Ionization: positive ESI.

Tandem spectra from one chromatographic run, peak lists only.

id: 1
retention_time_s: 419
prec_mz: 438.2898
peak_mz: [438.288, 435.361, 89.057, 436.352, 199.141, 259.160, 260.925, 85.103, 166.092, 188.110, 371.964, 155.102, 283.245, 231.194, 435.794, 427.291, 434.838, 175.140, 435.281, 112.036, 436.768, 149.055]
I: [100, 7, 5, 4, 4, 4, 4, 3, 3, 3, 3, 3, 3, 3, 3, 3, 3, 3, 3, 2, 2, 2]

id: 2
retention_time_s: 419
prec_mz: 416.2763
peak_mz: [416.277, 331.211, 310.306, 102.066, 413.743, 124.081, 89.058, 311.314, 414.373, 80.055, 133.082, 313.211, 397.317, 146.098, 392.173, 288.178, 95.045, 360.018, 90.064, 262.218, 399.311, 85.096]
I: [100, 13, 11, 8, 7, 7, 5, 5, 5, 4, 4, 4, 4, 4, 4, 3, 3, 3, 3, 3, 3, 3]

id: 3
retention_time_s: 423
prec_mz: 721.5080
peak_mz: [721.506, 391.287]
I: [100, 1]

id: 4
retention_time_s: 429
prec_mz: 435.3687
peak_mz: [435.372, 133.084, 239.150, 89.058, 177.112, 285.281, 85.101, 134.089, 197.227, 83.080, 256.964, 127.146, 174.115, 241.147, 214.038, 330.308, 433.327, 159.121, 367.155, 130.100, 140.033, 174.995]
I: [100, 54, 52, 47, 31, 20, 15, 14, 13, 10, 9, 8, 7, 7, 7, 7, 7, 7, 7, 6, 6, 6]

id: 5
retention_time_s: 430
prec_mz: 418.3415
peak_mz: [418.341, 416.330, 157.089, 350.258, 221.146, 179.040, 415.326]
I: [100, 10, 2, 2, 2, 2, 1]

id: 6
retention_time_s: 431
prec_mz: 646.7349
peak_mz: [646.737, 644.018, 188.103, 322.075, 344.257, 645.093, 133.089, 322.785, 301.846, 543.818, 320.205, 622.010, 394.102, 518.003, 644.744, 142.092, 177.113, 644.473, 277.231, 89.060, 409.344, 417.265]
I: [100, 24, 12, 12, 12, 11, 10, 10, 10, 9, 8, 8, 8, 8, 8, 7, 7, 7, 7, 6, 6, 6]

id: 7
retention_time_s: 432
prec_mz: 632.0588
peak_mz: [632.052, 375.212, 578.686, 159.915, 377.222, 442.338, 628.922, 401.228, 298.672, 209.757, 439.373, 279.820, 614.355, 630.391, 238.855, 549.977, 233.107, 342.692, 207.063, 265.162, 364.706, 382.937]
I: [100, 11, 11, 11, 11, 10, 10, 9, 9, 9, 9, 9, 9, 9, 8, 8, 8, 8, 8, 8, 8, 8]

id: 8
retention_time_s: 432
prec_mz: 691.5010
peak_mz: [691.499, 604.501, 132.013, 184.087, 373.089, 689.478, 87.047, 657.069, 101.073, 622.013, 281.160, 505.060, 592.370, 624.256, 601.248, 298.131, 625.264, 633.429, 243.113, 604.094, 673.437, 359.179]
I: [100, 11, 9, 9, 9, 9, 8, 7, 7, 6, 6, 6, 6, 6, 6, 5, 5, 5, 5, 5, 5, 4]

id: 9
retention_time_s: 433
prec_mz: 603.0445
peak_mz: [603.042, 601.061, 90.064, 89.057, 113.124, 277.152, 221.123, 213.126, 566.236, 339.884, 435.233, 124.069, 595.697, 601.274, 595.365, 599.812, 434.310, 102.070, 309.271, 467.334, 601.438, 460.154]
I: [100, 13, 10, 7, 7, 7, 7, 6, 6, 6, 6, 6, 5, 5, 5, 5, 5, 5, 5, 5, 4, 4]

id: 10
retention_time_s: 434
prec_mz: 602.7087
peak_mz: [602.708, 177.112, 520.634, 595.378, 599.410, 144.077, 235.796, 276.161, 545.746, 305.194, 524.637, 585.720, 597.403, 133.089, 177.005, 493.326, 134.095, 232.123, 352.726, 560.140, 354.895, 600.700]
I: [100, 8, 8, 7, 7, 6, 6, 6, 5, 5, 5, 5, 5, 5, 5, 5, 4, 4, 4, 4, 4, 4]

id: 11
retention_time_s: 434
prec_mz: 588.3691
peak_mz: [588.365, 586.376, 155.101, 273.162, 585.391, 89.058, 357.214, 300.219, 584.872, 580.712, 586.709, 97.100, 233.137, 345.874, 440.035, 586.025, 322.733, 537.994, 564.340, 165.038, 133.090, 134.089]
I: [100, 20, 18, 15, 14, 14, 14, 13, 13, 13, 13, 12, 12, 12, 12, 10, 10, 10, 10, 10, 9, 9]

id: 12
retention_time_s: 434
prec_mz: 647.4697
peak_mz: [647.471, 644.020, 603.056, 332.246, 461.029, 177.108, 474.284, 644.572, 645.021, 632.378, 645.092, 227.135, 319.228, 249.029, 184.081, 515.252, 353.867, 166.092, 182.153, 483.032, 198.199, 217.101]
I: [100, 57, 13, 11, 10, 9, 9, 9, 9, 9, 9, 9, 9, 8, 8, 8, 8, 7, 7, 7, 7, 7]

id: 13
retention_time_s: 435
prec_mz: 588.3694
peak_mz: [588.368, 586.376, 586.036, 586.719, 232.128, 585.394, 221.140, 276.160, 166.090, 90.057, 188.101, 584.877, 250.801, 178.132, 144.076, 179.100, 320.681, 344.252, 133.081, 347.225, 564.666, 581.349]
I: [100, 16, 10, 10, 9, 8, 6, 6, 6, 5, 5, 5, 4, 4, 4, 4, 4, 4, 3, 3, 3, 3]

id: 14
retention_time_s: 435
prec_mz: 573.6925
peak_mz: [573.695, 232.132, 571.697, 133.087, 572.039, 177.113, 276.155, 571.406, 166.094, 139.076, 265.143, 369.920, 202.120, 333.197, 565.112, 566.358, 375.213, 421.224, 80.054, 144.077, 563.276, 89.058]
I: [100, 13, 13, 12, 10, 9, 7, 6, 6, 5, 5, 5, 5, 5, 5, 5, 5, 5, 5, 5, 5, 4]

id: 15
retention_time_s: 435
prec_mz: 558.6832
peak_mz: [558.682, 133.085, 221.123, 89.062, 309.320, 322.248, 556.998, 129.957, 222.073, 546.060, 127.151, 340.892, 357.348, 276.150, 535.310, 541.204, 142.100, 211.037, 415.296, 113.062, 124.079, 320.673]
I: [100, 25, 21, 16, 14, 12, 12, 11, 11, 11, 10, 10, 10, 10, 10, 9, 8, 8, 8, 8, 8, 8]

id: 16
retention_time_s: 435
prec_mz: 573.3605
peak_mz: [573.359, 89.060, 571.685, 133.084, 254.149, 375.188, 571.344, 221.120, 177.110, 232.129, 99.118, 166.093, 151.116, 188.107, 210.119, 141.149, 144.069, 311.761, 322.237, 265.140, 390.313, 569.334]
I: [100, 14, 12, 9, 8, 7, 6, 6, 6, 6, 6, 6, 5, 5, 5, 5, 5, 5, 5, 5, 5, 5]

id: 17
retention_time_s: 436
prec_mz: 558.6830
peak_mz: [558.682, 556.675, 557.016, 146.095, 89.058, 188.102, 476.938, 344.258, 133.085, 549.327, 555.414, 477.268, 251.907, 277.136, 210.118, 346.215, 80.947, 123.083, 349.259, 177.117, 309.173, 454.826]
I: [100, 16, 12, 9, 9, 9, 8, 6, 5, 5, 5, 5, 5, 5, 4, 4, 4, 4, 4, 4, 4, 4]

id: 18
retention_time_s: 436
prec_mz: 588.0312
peak_mz: [588.034, 133.086, 586.401, 177.112, 586.039, 298.164, 443.251, 214.126, 325.226, 506.287, 117.089, 297.167, 89.060, 391.231, 529.703, 571.679, 586.334, 427.966, 521.993, 167.095, 322.745, 257.253]
I: [100, 18, 17, 17, 15, 13, 13, 10, 9, 9, 8, 8, 8, 8, 8, 8, 8, 7, 7, 7, 7, 7]

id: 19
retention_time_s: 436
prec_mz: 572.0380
peak_mz: [188.107, 133.086, 189.111, 569.871, 339.893, 522.398, 85.100, 491.287, 177.102, 267.174, 566.049, 540.178, 397.204, 436.810, 530.245, 535.141, 199.123, 210.113, 297.976, 134.084, 239.145, 251.055]
I: [100, 98, 73, 70, 66, 62, 59, 59, 57, 57, 55, 54, 52, 52, 50, 50, 48, 48, 48, 46, 46, 43]

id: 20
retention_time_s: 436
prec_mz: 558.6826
peak_mz: [558.681, 177.115, 210.121, 557.027, 556.676, 144.077, 146.095, 133.083, 344.254, 85.103, 166.090, 197.117, 419.230, 188.100, 399.757, 427.252, 509.613, 544.324, 547.817, 524.497, 227.120, 287.172]
I: [100, 10, 10, 6, 6, 5, 4, 4, 4, 4, 3, 3, 3, 3, 2, 2, 2, 2, 2, 2, 2, 2]

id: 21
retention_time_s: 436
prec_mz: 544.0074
peak_mz: [544.006, 133.090, 542.336, 177.114, 540.878, 525.292, 541.983, 89.075, 322.237, 322.743, 480.733, 232.127, 188.100, 366.274, 537.337, 541.385, 254.057, 542.395, 102.063, 377.242, 80.053, 146.093]
I: [100, 15, 11, 8, 7, 6, 6, 6, 6, 6, 6, 5, 5, 5, 5, 5, 5, 5, 5, 5, 4, 4]

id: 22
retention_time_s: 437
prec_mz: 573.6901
peak_mz: [573.690, 421.245, 571.416, 265.147, 571.356, 188.102, 549.430, 344.773, 155.104, 329.167, 564.352, 572.022, 210.112, 233.078, 283.083, 166.084, 252.893, 315.172, 329.953, 532.679, 133.079, 102.069]
I: [100, 8, 7, 7, 6, 6, 6, 5, 5, 5, 5, 5, 5, 4, 4, 4, 4, 4, 4, 4, 4, 4]

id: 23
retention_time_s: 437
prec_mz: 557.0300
peak_mz: [89.059, 177.116, 133.090, 555.364, 166.088, 99.125, 298.178, 309.180, 540.412, 555.452, 554.433, 514.656, 188.106, 124.077, 127.149, 155.099, 220.935, 199.131, 449.220, 554.370, 551.678, 368.335]
I: [100, 88, 75, 54, 42, 36, 34, 34, 33, 31, 28, 27, 27, 26, 26, 25, 25, 24, 24, 24, 23, 22]

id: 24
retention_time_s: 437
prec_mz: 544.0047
peak_mz: [544.005, 177.113, 89.060, 540.855, 421.239, 166.091, 133.089, 515.847, 542.329, 85.101, 525.914, 113.139, 287.184, 240.050, 540.814, 97.106, 320.221, 117.089, 221.145, 276.146, 492.666, 496.997]
I: [100, 7, 7, 6, 5, 4, 4, 4, 3, 3, 3, 3, 3, 3, 3, 2, 2, 2, 2, 2, 2, 2]

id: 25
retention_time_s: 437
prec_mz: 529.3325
peak_mz: [529.333, 177.112, 232.129, 221.131, 85.101, 479.208, 527.338, 188.099, 437.239, 111.110, 168.106, 496.330, 520.237, 374.955, 435.291, 236.132, 483.914, 388.277, 459.272, 487.822, 109.104, 210.112]
I: [100, 11, 11, 10, 10, 8, 8, 7, 7, 6, 6, 6, 6, 6, 6, 5, 5, 5, 5, 5, 5, 5]

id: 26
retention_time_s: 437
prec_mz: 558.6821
peak_mz: [558.680, 133.088, 536.320, 500.058, 345.269, 556.239, 551.693, 243.157, 191.776, 557.005, 89.054, 289.055, 552.019, 556.682, 144.074, 344.250, 411.270, 379.230, 555.381, 550.004, 174.092, 462.983]
I: [100, 14, 9, 6, 6, 6, 5, 5, 5, 5, 5, 5, 4, 4, 4, 4, 4, 4, 4, 4, 4, 4]

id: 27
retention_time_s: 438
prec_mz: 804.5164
peak_mz: [804.511, 802.544, 133.090, 802.038, 102.069, 212.136, 428.770, 264.925, 746.848, 404.346, 265.089, 222.045, 375.194, 190.120, 320.187, 786.200, 126.050, 233.068, 702.379, 759.506, 790.499, 155.178]
I: [100, 23, 12, 10, 7, 6, 6, 6, 6, 6, 5, 5, 5, 5, 5, 5, 5, 5, 4, 4, 4, 4]

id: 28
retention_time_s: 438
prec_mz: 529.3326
peak_mz: [529.332, 89.059, 133.088, 247.060, 347.149, 391.181, 525.341, 527.309, 525.283, 481.268, 480.378, 527.681, 161.071, 405.108, 171.012, 320.185, 507.278, 255.170, 498.197, 166.093, 342.312, 350.101]
I: [100, 7, 6, 4, 4, 4, 4, 4, 4, 4, 3, 3, 3, 3, 3, 3, 3, 3, 3, 3, 3, 3]

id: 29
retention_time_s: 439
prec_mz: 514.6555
peak_mz: [514.657, 166.090, 188.107, 133.085, 233.068, 132.086, 168.982, 89.057, 135.103, 229.999, 512.999, 307.205, 397.338, 255.172, 265.143, 300.731, 211.120, 436.278, 512.886, 277.109, 453.298, 334.195]
I: [100, 11, 9, 8, 8, 8, 6, 6, 6, 6, 6, 5, 5, 5, 5, 5, 5, 5, 5, 5, 5, 4]

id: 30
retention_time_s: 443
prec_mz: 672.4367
peak_mz: [672.435, 669.958, 670.458, 177.116, 243.154, 133.083, 283.264, 89.059, 199.127, 670.508, 124.081, 669.426, 560.346, 670.029, 658.910, 284.272, 662.449, 661.939, 560.857, 123.118, 558.675, 90.064]
I: [100, 7, 6, 5, 4, 4, 3, 3, 3, 2, 2, 2, 2, 1, 1, 1, 1, 1, 1, 1, 1, 1]

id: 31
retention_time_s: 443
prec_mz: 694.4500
peak_mz: [694.447, 692.467, 691.494, 691.965, 89.060, 683.966, 177.106, 419.335, 391.287, 184.077, 124.082, 655.029, 283.261, 595.016, 620.229, 208.134, 278.717, 133.090, 221.140, 362.188, 634.304, 117.098]
I: [100, 8, 6, 5, 4, 3, 3, 3, 3, 2, 2, 2, 2, 2, 2, 2, 2, 2, 2, 2, 2, 2]

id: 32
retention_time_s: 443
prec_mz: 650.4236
peak_mz: [650.420, 648.446, 221.141, 177.110, 647.942, 647.474, 133.085, 283.258, 89.060, 124.080, 199.130, 639.935, 99.119, 647.407, 232.130, 117.092, 184.071, 289.169, 411.314, 148.049, 243.067, 357.336]
I: [100, 6, 5, 5, 4, 3, 3, 3, 2, 2, 2, 2, 2, 2, 2, 1, 1, 1, 1, 1, 1, 1]

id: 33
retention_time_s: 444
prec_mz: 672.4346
peak_mz: [672.436, 669.959, 670.454, 243.150, 283.266, 177.111, 133.086, 661.441, 199.127, 89.056, 221.140, 99.123, 353.213, 200.960, 125.144, 666.137, 232.120, 259.069, 265.168, 311.732, 617.401, 357.343]
I: [100, 8, 7, 6, 4, 4, 3, 3, 3, 2, 2, 2, 2, 2, 1, 1, 1, 1, 1, 1, 1, 1]

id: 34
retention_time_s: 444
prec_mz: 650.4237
peak_mz: [650.420, 647.470, 133.088, 647.943, 177.114, 648.447, 648.407, 647.393, 221.139, 243.148, 265.166, 131.074, 639.433, 89.057, 614.352, 387.203, 523.264, 612.263, 102.068, 254.216, 361.758, 618.934]
I: [100, 5, 5, 4, 3, 3, 3, 3, 2, 2, 2, 2, 2, 2, 1, 1, 1, 1, 1, 1, 1, 1]

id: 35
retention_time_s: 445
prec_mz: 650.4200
peak_mz: [650.422, 647.941, 648.444, 133.083, 177.109, 221.136, 89.058, 111.071, 276.149, 392.051, 647.417, 340.725, 153.098, 225.041, 97.099, 536.718, 278.218, 327.156, 582.481, 184.075, 258.172, 607.249]
I: [100, 10, 4, 3, 3, 2, 2, 2, 2, 2, 2, 2, 2, 2, 2, 2, 1, 1, 1, 1, 1, 1]

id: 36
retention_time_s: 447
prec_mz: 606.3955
peak_mz: [606.396, 603.918, 604.437, 155.097, 177.113, 595.406, 133.080, 243.154, 199.124, 221.138, 603.452, 603.394, 604.393, 483.282, 298.167, 117.090, 595.915, 585.879, 151.094, 364.289, 80.054, 142.093]
I: [100, 5, 3, 3, 3, 3, 2, 2, 2, 2, 2, 2, 2, 2, 2, 2, 2, 1, 1, 1, 1, 1]

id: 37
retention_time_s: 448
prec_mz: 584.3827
peak_mz: [584.383, 582.407, 177.111, 199.125, 133.085, 210.119, 573.888, 221.136, 581.902, 254.149, 574.403, 573.388, 117.091, 581.365, 582.454, 89.062, 111.073, 188.104, 86.104, 581.865, 463.400, 309.212]
I: [100, 6, 5, 4, 2, 2, 2, 2, 2, 2, 2, 1, 1, 1, 1, 1, 1, 1, 1, 1, 1, 1]

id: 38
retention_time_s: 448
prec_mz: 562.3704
peak_mz: [562.368, 560.134, 559.133, 559.431, 133.081, 177.113, 551.377, 559.873, 560.417, 560.386, 547.665, 131.068, 190.120, 283.261, 89.059, 289.237, 322.738, 265.170, 344.721, 547.629, 375.225, 221.140]
I: [100, 6, 4, 3, 3, 2, 2, 2, 2, 2, 2, 2, 2, 2, 2, 2, 1, 1, 1, 1, 1, 1]

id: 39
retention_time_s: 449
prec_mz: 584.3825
peak_mz: [584.384, 177.109, 574.391, 89.060, 581.898, 573.394, 155.108, 199.122, 210.114, 284.263, 243.165, 276.150, 197.108, 247.936, 289.161, 540.321, 541.373, 141.164, 524.658, 572.197, 123.043, 166.093]
I: [100, 6, 4, 4, 4, 2, 2, 2, 2, 2, 1, 1, 1, 1, 1, 1, 1, 1, 1, 1, 1, 1]

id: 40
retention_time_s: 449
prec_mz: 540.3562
peak_mz: [540.355, 133.087, 344.258, 177.113, 221.137, 538.390, 266.164, 357.329, 529.868, 377.212, 438.993, 537.870, 75.034, 526.331, 372.098, 371.107, 89.062, 417.239, 530.442, 155.097, 199.131, 344.762]
I: [100, 4, 2, 2, 2, 1, 1, 1, 1, 1, 1, 1, 1, 1, 1, 1, 1, 1, 1, 1, 1, 1]

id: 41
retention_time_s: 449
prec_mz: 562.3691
peak_mz: [562.369, 560.393, 89.060, 232.129, 117.083, 559.370, 133.093, 221.139, 249.109, 300.734, 283.268, 510.301, 155.105, 161.122, 322.228, 439.244, 521.314, 560.124, 166.091, 492.044, 130.094, 99.116]
I: [100, 4, 3, 2, 2, 2, 2, 2, 2, 1, 1, 1, 1, 1, 1, 1, 1, 1, 1, 1, 1, 1]

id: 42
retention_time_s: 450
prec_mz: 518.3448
peak_mz: [518.342, 89.059, 177.110, 133.089, 515.388, 516.385, 283.265, 141.160, 377.220, 80.947, 134.089, 322.242, 235.081, 355.922, 168.106, 210.117, 93.068, 290.243, 430.307, 501.726, 221.141, 368.314]
I: [100, 7, 7, 6, 5, 4, 3, 3, 3, 2, 2, 2, 2, 2, 2, 2, 2, 2, 2, 2, 2, 2]

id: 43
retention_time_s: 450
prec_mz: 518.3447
peak_mz: [518.344, 177.115, 133.086, 102.067, 515.398, 395.228, 516.371, 515.857, 243.159, 89.058, 515.329, 219.130, 507.363, 351.203, 441.381, 210.115, 507.750, 254.147, 334.214, 357.340, 135.097, 377.225]
I: [100, 6, 6, 3, 3, 2, 2, 2, 2, 2, 2, 1, 1, 1, 1, 1, 1, 1, 1, 1, 1, 1]

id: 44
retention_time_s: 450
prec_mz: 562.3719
peak_mz: [562.367, 559.414, 560.413, 210.117, 559.126, 309.274, 529.871, 254.146, 199.131, 425.728, 559.865, 551.910, 155.100, 183.209, 439.264, 450.285, 188.105, 342.184, 524.938, 551.375, 377.203, 496.820]
I: [100, 5, 5, 5, 4, 3, 3, 3, 2, 2, 2, 2, 2, 2, 2, 2, 2, 2, 2, 2, 2, 2]

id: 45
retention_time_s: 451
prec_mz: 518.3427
peak_mz: [518.343, 177.111, 221.143, 395.215, 144.079, 89.060, 515.389, 133.087, 188.106, 496.130, 155.095, 199.124, 276.161, 232.127, 178.124, 298.182, 510.077, 80.056, 156.103, 210.115, 238.983, 327.206]
I: [100, 3, 3, 3, 2, 2, 2, 2, 2, 1, 1, 1, 1, 1, 1, 1, 1, 1, 1, 1, 1, 1]

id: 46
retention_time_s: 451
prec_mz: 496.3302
peak_mz: [496.331, 89.060, 177.114, 133.086, 155.101, 188.117, 405.229, 127.147, 494.377, 485.367, 146.094, 149.098, 228.967, 416.262, 221.145, 493.413, 85.097, 102.070, 397.164, 446.882, 83.086, 234.073]
I: [100, 11, 9, 9, 5, 4, 4, 3, 3, 3, 3, 3, 3, 2, 2, 2, 2, 2, 2, 2, 2, 2]

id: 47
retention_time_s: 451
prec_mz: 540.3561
peak_mz: [540.356, 83.087, 89.061, 529.871, 177.110, 537.874, 372.073, 188.109, 538.376, 265.180, 417.237, 514.811, 175.107, 102.062, 404.926, 538.563, 358.351, 489.189, 492.320, 111.115, 155.097, 497.233]
I: [100, 5, 4, 4, 4, 4, 4, 3, 3, 3, 3, 3, 3, 3, 3, 2, 2, 2, 2, 2, 2, 2]

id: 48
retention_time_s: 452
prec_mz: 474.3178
peak_mz: [474.316, 133.086, 221.141, 426.313, 155.108, 217.225, 129.072, 303.194, 471.356, 187.122, 181.120, 471.392, 166.066, 107.068, 173.136, 407.334, 463.325, 243.145, 177.114, 299.230, 89.061, 353.221]
I: [100, 10, 8, 6, 6, 6, 5, 5, 5, 5, 5, 5, 5, 4, 4, 4, 4, 4, 4, 4, 4, 4]

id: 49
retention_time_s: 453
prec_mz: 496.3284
peak_mz: [496.329, 199.132, 474.816, 89.060, 177.111, 373.208, 472.425, 111.074, 164.924, 254.138, 151.099, 353.253, 117.066, 133.090, 272.126, 467.080, 127.146, 342.216, 357.932, 392.845, 492.001, 199.093]
I: [100, 5, 5, 5, 5, 4, 4, 3, 3, 3, 3, 3, 2, 2, 2, 2, 2, 2, 2, 2, 2, 2]

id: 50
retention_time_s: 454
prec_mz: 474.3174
peak_mz: [474.318, 177.116, 415.154, 221.141, 467.141, 192.033, 87.045, 318.200, 144.076, 384.942, 397.238, 471.827, 472.343, 188.109, 283.172, 309.195, 472.469, 164.916, 351.693, 432.775, 376.108, 457.313]
I: [100, 3, 3, 3, 3, 3, 3, 3, 2, 2, 2, 2, 2, 2, 2, 2, 2, 2, 2, 2, 2, 2]

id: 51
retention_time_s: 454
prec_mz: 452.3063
peak_mz: [452.305, 435.333, 252.153, 89.059, 168.106, 362.825, 450.280, 393.327, 133.083, 189.040, 193.091, 437.350, 207.050, 319.859, 396.996, 295.099, 436.283]
I: [100, 9, 8, 7, 7, 6, 6, 5, 5, 5, 5, 5, 5, 5, 5, 4, 4]

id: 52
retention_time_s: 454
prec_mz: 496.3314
peak_mz: [496.328, 468.196, 89.058, 376.198, 200.134, 265.221, 85.102, 298.166, 177.114, 180.125, 168.111, 199.124, 87.045, 245.001, 183.077, 313.266, 310.185, 448.944, 461.287, 485.345, 494.368]
I: [100, 5, 5, 4, 4, 3, 3, 3, 3, 3, 3, 3, 2, 2, 2, 2, 2, 2, 2, 2, 2]

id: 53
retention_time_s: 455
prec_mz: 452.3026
peak_mz: [452.303, 221.145, 97.068, 133.088, 87.041, 134.084, 161.015, 410.996, 177.110, 187.150, 229.096, 89.059, 215.143, 414.245, 423.399, 333.168, 431.002, 381.212, 190.033, 201.162]
I: [100, 6, 6, 6, 5, 5, 5, 5, 5, 5, 5, 4, 4, 4, 4, 4, 4, 4, 3, 3]

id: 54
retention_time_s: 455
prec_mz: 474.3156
peak_mz: [474.319, 188.109, 107.071, 133.079, 124.085, 151.147, 430.878, 89.062, 162.130, 101.069, 131.067, 430.974, 437.307, 221.134, 333.191, 194.030, 313.283, 340.102, 459.368, 282.931]
I: [100, 8, 6, 6, 5, 5, 5, 4, 4, 4, 4, 4, 4, 3, 3, 3, 3, 3, 3, 3]

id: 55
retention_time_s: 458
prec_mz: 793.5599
peak_mz: [793.563, 466.293, 750.629, 495.373, 733.386, 791.559, 791.744, 232.131, 570.817, 607.319, 705.505, 505.074, 334.275, 392.907, 228.151, 494.388, 603.523, 642.408, 407.245, 564.307, 603.288, 751.883]
I: [100, 3, 3, 2, 2, 2, 2, 2, 2, 2, 2, 2, 2, 2, 1, 1, 1, 1, 1, 1, 1, 1]

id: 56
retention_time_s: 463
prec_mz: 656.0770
peak_mz: [656.076, 653.468, 639.502, 339.193, 353.198, 211.099, 566.384, 654.385, 654.459, 89.070, 128.154, 244.165, 342.303, 232.129, 440.980, 619.782, 647.371, 221.138, 373.303, 640.497, 133.083, 195.941]
I: [100, 26, 16, 14, 13, 11, 11, 11, 11, 11, 10, 10, 10, 10, 10, 10, 10, 9, 9, 9, 9, 9]

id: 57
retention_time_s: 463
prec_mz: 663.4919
peak_mz: [661.491, 663.496, 661.575, 660.735, 212.131, 641.422, 188.100, 199.098, 293.989, 574.919]
I: [100, 17, 4, 3, 3, 2, 2, 2, 2, 2]

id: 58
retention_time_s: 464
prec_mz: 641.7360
peak_mz: [641.731, 639.744, 124.079, 415.252, 283.183, 232.132, 371.254, 83.084, 97.104, 166.095, 455.330, 89.060, 412.949, 634.888, 341.349, 627.049, 313.314, 639.935, 152.992, 235.090, 564.667, 639.673]
I: [100, 15, 13, 13, 12, 11, 11, 9, 9, 9, 9, 8, 8, 8, 8, 8, 8, 7, 7, 7, 7, 7]

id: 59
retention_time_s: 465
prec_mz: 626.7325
peak_mz: [623.031, 626.728, 624.033, 246.926, 144.079, 478.992, 541.002, 243.943, 311.954, 331.951, 456.982, 622.037, 559.019, 133.085, 623.415, 288.944, 373.965, 245.938, 290.927, 177.118, 227.930, 476.994]
I: [100, 61, 58, 12, 10, 10, 9, 9, 8, 8, 8, 7, 7, 7, 7, 6, 6, 6, 6, 5, 5, 5]

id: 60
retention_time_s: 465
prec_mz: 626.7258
peak_mz: [623.031, 624.033, 626.726, 245.926, 625.029, 413.978, 540.999, 246.921, 287.952, 349.970, 243.942, 331.949, 415.984, 99.084, 288.932, 478.995, 247.933, 620.951, 414.971, 622.031, 193.974, 204.979]
I: [100, 82, 77, 12, 11, 11, 9, 8, 7, 7, 7, 7, 6, 6, 6, 6, 6, 6, 6, 6, 6, 6]

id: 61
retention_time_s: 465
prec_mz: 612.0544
peak_mz: [612.056, 177.109, 413.011, 133.080, 232.122, 609.377, 221.121, 221.141, 222.149, 478.272, 520.612, 595.451, 141.158, 99.117, 153.133, 227.201, 448.545, 89.063, 124.081, 146.094, 389.233, 188.102]
I: [100, 19, 11, 10, 10, 10, 9, 9, 8, 8, 8, 8, 8, 7, 7, 7, 7, 7, 7, 7, 7, 7]

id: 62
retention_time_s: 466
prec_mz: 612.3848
peak_mz: [612.389, 610.386, 89.060, 219.157, 97.102, 188.108, 117.093, 141.166, 210.117, 410.785, 579.397, 583.046, 221.126, 175.142, 333.266, 254.140, 605.702, 159.115, 606.051, 321.228, 610.478, 560.314]
I: [100, 8, 8, 7, 7, 7, 7, 7, 7, 7, 7, 7, 6, 6, 6, 6, 6, 5, 5, 5, 5, 5]

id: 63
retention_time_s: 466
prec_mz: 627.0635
peak_mz: [627.064, 624.032, 623.034, 625.071, 245.946, 625.034, 210.120, 542.016, 290.934, 221.146, 477.998, 133.086, 395.989, 610.816, 620.090, 352.960, 619.407, 268.989, 391.986, 289.931, 324.183, 622.041]
I: [100, 91, 27, 20, 14, 14, 13, 12, 9, 8, 8, 7, 7, 7, 7, 7, 7, 6, 6, 6, 6, 6]
